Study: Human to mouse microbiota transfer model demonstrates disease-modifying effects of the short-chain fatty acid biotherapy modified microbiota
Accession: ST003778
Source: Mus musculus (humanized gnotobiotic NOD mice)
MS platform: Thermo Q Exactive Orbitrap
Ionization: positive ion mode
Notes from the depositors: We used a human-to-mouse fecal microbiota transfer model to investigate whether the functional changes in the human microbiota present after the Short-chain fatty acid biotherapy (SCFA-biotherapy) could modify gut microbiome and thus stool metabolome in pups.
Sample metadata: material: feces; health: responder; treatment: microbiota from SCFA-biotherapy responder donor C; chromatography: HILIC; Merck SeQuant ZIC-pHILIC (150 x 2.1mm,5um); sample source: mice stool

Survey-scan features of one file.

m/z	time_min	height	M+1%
172.097	6.30	2.6e6	-
266.125	6.30	1.5e6	-
271.030	6.30	1.1e6	-
255.109	6.30	1.0e6	-
248.114	6.31	2.1e6	-
226.119	6.31	1.6e6	-
197.093	6.31	1.3e6	-
192.139	6.31	1.2e6	-
315.156	6.31	1.2e6	-
258.134	6.33	2.9e6	-
235.061	6.33	2.0e6	-
128.071	6.33	1.2e6	-
255.094	6.33	1.0e6	-
186.077	6.34	3.5e6	-
262.129	6.34	1.0e6	-
174.113	6.36	2.8e6	-
286.141	6.36	2.6e6	-
140.071	6.37	1.6e6	-
199.145	6.39	3.6e6	-
199.108	6.39	1.8e6	-
274.129	6.39	1.2e6	-
383.154	6.39	9.8e5	-
281.114	6.40	1.1e6	-
174.077	6.42	1.6e6	-
558.453	6.42	1.1e6	-
190.108	6.43	1.9e6	-
190.050	6.43	1.8e6	-
169.098	6.45	1.8e6	-
100.069	6.45	1.1e6	-
243.098	6.48	1.2e6	-
142.087	6.49	3.4e6	-
158.082	6.49	2.3e6	-
155.082	6.49	2.2e6	-
351.168	6.49	1.2e6	-
100.082	6.49	1.0e6	-
192.087	6.49	1.0e6	-
100.064	6.49	9.3e5	-
227.103	6.51	4.9e6	-
127.050	6.51	2.6e6	-
134.081	6.51	2.0e6	-
